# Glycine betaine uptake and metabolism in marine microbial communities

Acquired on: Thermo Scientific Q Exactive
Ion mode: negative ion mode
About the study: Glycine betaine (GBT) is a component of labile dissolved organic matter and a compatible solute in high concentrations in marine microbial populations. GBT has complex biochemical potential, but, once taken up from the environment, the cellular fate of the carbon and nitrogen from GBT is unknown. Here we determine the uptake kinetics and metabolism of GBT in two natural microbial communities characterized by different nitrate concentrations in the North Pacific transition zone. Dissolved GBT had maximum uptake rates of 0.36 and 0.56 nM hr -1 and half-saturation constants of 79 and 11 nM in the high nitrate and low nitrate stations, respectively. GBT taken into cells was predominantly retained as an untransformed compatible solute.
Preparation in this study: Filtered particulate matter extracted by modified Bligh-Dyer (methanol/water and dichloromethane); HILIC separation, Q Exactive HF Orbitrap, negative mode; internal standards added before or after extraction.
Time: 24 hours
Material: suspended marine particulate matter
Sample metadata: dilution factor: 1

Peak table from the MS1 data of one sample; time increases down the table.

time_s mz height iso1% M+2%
672 157.0510 4.0e5 - -
672 175.0617 3.6e5 - -
672 189.0767 3.3e5 - -
672 186.0779 3.2e5 - -
672 147.0667 2.4e5 - -
672 161.0451 2.0e5 - -
672 187.0612 2.0e5 - -
672 199.1699 1.2e5 - -
673 246.9299 2.9e5 - -
673 60.9569 2.8e5 - -
675 75.9934 1.2e5 - -
675 312.9020 1.2e5 - -
677 244.9038 1.5e5 - -
677 294.9038 9.5e4 - -
677 60.9564 3.1e5 - -
677 88.0392 1.7e5 - -
678 91.0581 5.2e5 - -
678 137.0348 1.0e5 - -
678 164.0345 9.2e4 - -
680 117.0183 1.2e5 - -
680 304.9207 1.0e5 - -
681 162.9593 3.4e5 - -
681 166.9567 1.3e5 - -
681 191.0559 8.8e4 - -
682 256.2364 1.1e5 - -
684 115.0389 2.1e5 - -
684 243.0989 1.5e5 - -
684 129.0547 1.2e5 - -
685 177.0406 1.7e5 - -
685 312.9022 1.2e5 - -
686 138.0187 9.0e4 - -
687 68.0130 5.7e5 - -
687 82.0399 4.9e5 - -
687 122.0348 3.9e5 - -
687 108.0192 2.7e5 - -
687 107.0240 2.6e5 - -
687 173.0825 1.5e5 - -
687 187.0616 1.5e5 - -
687 121.0396 1.1e5 - -
689 148.0507 4.7e5 - -
689 136.0506 4.7e5 - -
689 131.0353 4.3e5 - -
689 105.0447 4.1e5 - -
689 134.0350 3.5e5 - -
689 171.0669 3.5e5 - -
689 157.0511 3.2e5 - -
689 159.0666 3.1e5 - -
689 186.0780 3.0e5 - -
689 133.0509 2.9e5 - -
689 150.0664 2.9e5 - -
689 118.0400 2.7e5 - -
689 175.0616 2.6e5 - -
689 162.0665 2.1e5 - -
689 74.0235 1.8e5 - -
689 146.0715 1.7e5 - -
689 138.0663 1.5e5 - -
689 125.0345 1.4e5 - -
690 60.9569 2.7e5 - -
690 346.8775 1.9e5 - -
691 164.0822 1.0e5 - -
691 190.9182 9.6e4 - -
691 96.0080 9.0e4 - -
693 289.0544 2.6e5 - -
693 238.9486 2.4e5 - -
693 105.9348 1.6e5 - -
693 247.9120 1.0e5 - -
693 345.0119 8.7e4 - -
694 110.0349 2.2e5 - -
694 75.9934 1.8e5 - -
694 329.0345 1.6e5 - -
694 144.0558 1.5e5 - -
695 82.0286 5.3e5 - -
695 92.0242 5.0e5 - -
695 163.0617 3.4e5 - -
695 95.0239 2.9e5 - -
695 124.0506 2.5e5 - -
695 111.0553 2.4e5 - -
697 60.9668 2.3e5 - -
697 312.9021 1.3e5 - -
697 94.9919 1.0e5 - -
698 61.0070 1.8e5 - -
698 256.2365 9.4e4 - -
698 164.0346 8.8e4 - -
699 125.8989 1.4e5 - -
700 171.0057 1.9e5 - -
701 61.0036 4.7e5 - -
701 227.9628 2.3e5 - -
701 244.9036 2.1e5 - -
701 214.9333 1.9e5 - -
701 318.0964 1.7e5 - -
701 166.0284 1.2e5 - -
702 61.0169 4.2e5 - -
702 60.9670 2.6e5 - -
702 172.9762 1.8e5 - -
703 85.0283 1.3e5 - -
704 116.9333 1.9e5 - -
704 99.0188 1.7e5 - -
704 225.0339 1.3e5 - -
705 87.0076 1.2e5 - -
705 97.0396 1.1e5 - -
705 128.0344 9.7e4 - -
706 127.0503 1.0e5 - -
707 167.0430 1.8e5 - -
707 280.1041 1.3e5 - -
708 331.1153 9.8e4 - -
710 166.9566 1.2e5 - -
710 237.1244 1.1e5 - -
711 199.1696 7.8e4 - -
712 341.1093 4.6e5 - -
712 186.0780 2.8e5 - -
712 181.0136 1.7e5 - -
712 121.0396 1.2e5 - -
712 134.0714 1.1e5 - -
713 416.1454 4.3e5 - -
713 61.0269 2.6e5 - -
713 211.0373 2.2e5 - -
714 130.0400 5.0e5 - -
714 148.0508 4.9e5 - -
714 352.1461 4.7e5 - -
714 171.0668 4.6e5 - -
714 175.0612 3.1e5 - -
714 90.0086 3.0e5 - -
714 187.0618 2.6e5 - -
714 124.0506 2.0e5 - -
714 133.0398 2.0e5 - -
714 172.0622 1.9e5 - -
714 144.0558 1.7e5 - -
714 375.1190 1.7e5 - -
714 389.1267 1.5e5 - -
714 184.0622 1.3e5 - -
714 137.0346 1.3e5 - -
714 116.0244 1.1e5 - -
715 92.0242 4.9e5 - -
716 117.0183 1.8e5 - -
716 137.9396 1.1e5 - -
716 171.1382 1.1e5 - -
717 61.0022 6.1e5 - -
717 61.0036 5.0e5 - -
717 375.1315 4.0e5 - -
717 115.0390 1.4e5 - -
717 129.0547 9.3e4 - -
718 60.9783 1.9e5 - -
718 188.0566 9.3e4 - -
719 125.8988 9.2e4 - -
719 348.8694 1.0e5 - -
721 61.0269 3.2e5 - -
721 144.0558 2.2e5 - -
722 346.0558 2.2e5 - -
722 105.9348 1.7e5 - -
723 87.0440 2.7e5 - -
723 139.0314 2.5e5 - -
723 227.9597 2.1e5 - -
723 72.0079 1.3e5 - -
724 133.0510 6.0e5 - -
724 120.0557 5.5e5 - -
724 150.0664 5.4e5 - -
724 121.0509 5.4e5 - -
724 82.0399 5.1e5 - -
724 157.0511 5.0e5 - -
724 134.0350 5.0e5 - -
724 118.0400 4.6e5 - -
724 123.0553 4.3e5 - -
724 95.0239 4.3e5 - -
724 110.0349 4.1e5 - -
724 107.0240 4.0e5 - -
724 175.0618 3.7e5 - -
724 162.0665 3.4e5 - -
724 189.0777 2.9e5 - -
724 86.0236 2.9e5 - -
724 147.0667 2.9e5 - -
724 124.0506 2.8e5 - -
724 111.0553 2.8e5 - -
724 173.0825 2.7e5 - -
724 198.0781 2.3e5 - -
724 190.0730 1.9e5 - -
724 116.0244 1.5e5 - -
725 82.0286 5.4e5 - -
725 373.0233 2.2e5 - -
725 74.0235 1.7e5 - -
725 96.0080 1.5e5 - -
725 238.9485 1.3e5 - -
730 60.9474 3.8e5 - -
730 61.0358 3.4e5 - -
730 273.9924 2.0e5 - -
730 61.0066 1.9e5 - -
730 141.0005 1.2e5 - -
731 121.0509 5.2e5 - -
732 118.0400 5.8e5 - -
732 131.0353 5.2e5 - -
732 171.0668 5.1e5 - -
732 105.0447 5.1e5 - -
732 120.0556 4.9e5 - -
732 186.0780 3.3e5 - -
732 198.0781 2.0e5 - -
732 177.0774 1.5e5 - -
733 202.0730 1.7e5 - -
733 129.0911 1.3e5 - -
733 259.9942 1.0e5 - -
734 135.9441 3.2e5 - -
734 226.0182 2.6e5 - -
734 171.1383 1.4e5 - -
734 299.9867 1.2e5 - -
735 102.0549 4.7e5 - -
735 61.0041 2.5e5 - -
735 208.0201 2.3e5 - -
735 307.9679 1.6e5 - -
735 315.0812 1.2e5 - -
736 128.0343 4.7e5 - -
736 202.0030 2.8e5 - -
736 186.0253 2.2e5 - -
736 60.9572 2.6e5 - -
736 241.9958 1.9e5 - -
737 161.0449 3.2e5 - -
737 60.9666 2.3e5 - -
737 291.9904 1.7e5 - -
738 61.0169 3.3e5 - -
738 97.0396 1.4e5 - -
738 125.8991 1.2e5 - -
738 237.1243 1.1e5 - -
739 85.0283 1.8e5 - -
740 118.0400 4.4e5 - -
740 131.0355 4.3e5 - -
740 93.0082 2.2e5 - -
740 216.0888 1.5e5 - -
740 149.0460 1.4e5 - -
741 60.9671 2.4e5 - -
741 108.0192 1.3e5 - -
742 140.9646 3.7e5 - -
742 214.0482 1.9e5 - -
742 249.9702 1.5e5 - -
743 147.0667 1.8e5 - -
743 125.0345 1.4e5 - -
743 111.0189 1.3e5 - -
744 72.0079 1.4e5 - -
746 117.0181 2.5e5 - -
746 137.9395 1.7e5 - -
747 132.0291 2.9e5 - -
747 129.0911 1.4e5 - -
748 114.0185 1.4e5 - -
750 272.9244 1.6e5 - -
750 173.0825 1.5e5 - -
750 297.8858 1.3e5 - -
751 60.9779 1.7e5 - -
752 244.9036 1.9e5 - -
752 78.9176 1.4e5 - -
753 138.0663 2.6e5 - -
754 94.9918 2.3e5 - -
754 192.9974 1.6e5 - -
754 247.9120 1.5e5 - -
755 61.9978 3.8e5 - -
756 147.0289 5.2e5 - -
756 77.0534 2.5e5 - -
756 129.0182 1.4e5 - -
757 73.0283 3.4e5 - -
757 80.9156 1.5e5 - -
758 121.0509 5.9e5 - -
758 159.0668 5.1e5 - -
758 175.0619 4.1e5 - -
758 147.0668 4.0e5 - -
758 177.0775 3.3e5 - -
758 144.0558 2.7e5 - -
758 145.0133 2.7e5 - -
758 190.0728 2.1e5 - -
758 191.0933 1.9e5 - -
758 152.0457 1.6e5 - -
758 61.0093 1.6e5 - -
758 108.0555 1.3e5 - -
758 85.0283 1.2e5 - -
758 96.0555 1.2e5 - -
758 111.0189 1.1e5 - -
758 293.1763 9.2e4 - -
758 191.0563 8.0e4 - -
759 61.0270 3.3e5 - -
759 188.9388 2.3e5 - -
759 115.0025 1.3e5 - -
759 88.0028 1.3e5 - -
759 138.0187 1.2e5 - -
760 198.0780 2.2e5 - -
760 92.0494 1.8e5 - -
760 112.9845 1.7e5 - -
760 75.9934 1.5e5 - -
760 80.9735 9.4e4 - -
761 65.0133 5.7e5 - -
761 123.0553 4.1e5 - -
761 65.9972 3.3e5 - -
761 107.0240 3.3e5 - -
761 108.0192 2.6e5 - -
761 149.0460 2.2e5 - -
761 97.0395 2.0e5 - -
761 114.0186 1.8e5 - -
761 101.0233 1.7e5 - -
761 137.0347 1.7e5 - -
761 200.0936 1.3e5 - -
762 136.0506 5.9e5 - -
762 122.0349 4.5e5 - -
763 134.0350 4.9e5 - -
763 146.0715 3.1e5 - -
763 187.0619 2.4e5 - -
763 202.0730 1.8e5 - -
763 173.0460 1.5e5 - -
763 146.0351 1.5e5 - -
763 105.9348 1.1e5 - -
763 237.1245 1.0e5 - -
763 87.0076 1.5e5 - -
763 375.1192 1.5e5 - -
764 103.9978 4.8e5 - -
764 416.1453 3.1e5 - -
764 341.1095 2.4e5 - -
764 60.8687 2.1e5 - -
765 352.1463 5.1e5 - -
765 100.9845 3.4e5 - -
766 375.1317 4.2e5 - -
766 60.9667 2.0e5 - -
766 415.1113 1.3e5 - -
766 141.0005 1.0e5 - -
767 68.0130 5.9e5 - -
767 82.0286 4.2e5 - -
767 81.0446 3.5e5 - -
767 99.0188 2.1e5 - -
767 116.9334 1.2e5 - -
769 61.0168 3.2e5 - -
769 213.0734 2.1e5 - -
769 181.0136 1.8e5 - -
769 171.1383 1.3e5 - -
770 323.0291 1.2e5 - -
770 146.0238 1.1e5 - -
771 60.9670 2.4e5 - -
771 138.0188 1.0e5 - -
772 223.9251 1.7e5 - -
774 110.0430 1.1e5 - -
775 61.0036 2.0e5 - -
775 74.0235 1.7e5 - -
775 60.9735 1.4e5 - -
775 253.9027 1.4e5 - -
777 96.0556 1.4e5 - -
777 236.9148 1.4e5 - -
777 314.8815 1.1e5 - -
778 203.9282 1.7e5 - -
778 129.0911 1.2e5 - -
778 102.0549 9.8e4 - -
779 138.0663 2.4e5 - -
780 130.0401 6.2e5 - -
780 163.0617 6.2e5 - -
780 105.0447 5.5e5 - -
780 171.0669 5.5e5 - -
780 148.0507 5.3e5 - -
780 157.0512 5.0e5 - -
780 103.0025 4.5e5 - -
780 66.0085 4.2e5 - -
780 107.0433 4.1e5 - -
780 150.0664 3.9e5 - -
780 162.0665 3.2e5 - -
780 262.9076 3.1e5 - -
780 187.0620 2.9e5 - -
780 175.0618 2.9e5 - -
780 95.0239 2.4e5 - -
780 121.0397 2.2e5 - -
780 185.0826 2.1e5 - -
780 93.0082 1.8e5 - -
780 149.0460 1.8e5 - -
780 75.9934 1.2e5 - -
781 294.8770 1.8e5 - -
781 80.9156 1.2e5 - -
782 156.9423 5.7e5 - -
784 180.9574 5.6e5 - -
784 61.0057 2.6e5 - -
784 227.9570 2.2e5 - -
785 246.9299 3.7e5 - -
785 227.9156 1.8e5 - -
785 138.0187 1.4e5 - -
786 239.9232 1.5e5 - -
786 112.9845 1.1e5 - -
787 115.0026 1.5e5 - -
787 206.9521 1.2e5 - -
787 328.8794 1.1e5 - -
787 322.8623 8.8e4 - -
788 96.9589 8.8e4 - -
789 68.0130 5.8e5 - -
789 82.0286 5.5e5 - -
789 133.0510 4.9e5 - -
789 124.0506 4.7e5 - -
789 171.0669 4.6e5 - -
789 108.0192 4.5e5 - -
789 111.0553 4.5e5 - -
789 177.0775 3.2e5 - -
789 149.0460 2.6e5 - -
789 198.0781 2.2e5 - -
789 173.0461 2.0e5 - -
789 265.9104 1.6e5 - -
791 186.0779 3.3e5 - -
792 238.9486 2.6e5 - -
792 188.9538 2.5e5 - -
792 80.0105 1.9e5 - -
793 122.0349 5.4e5 - -
793 61.0042 3.5e5 - -
793 214.9333 2.0e5 - -
793 227.9601 1.9e5 - -
794 280.9057 3.7e5 - -
794 348.8701 1.5e5 - -
794 182.9550 1.3e5 - -
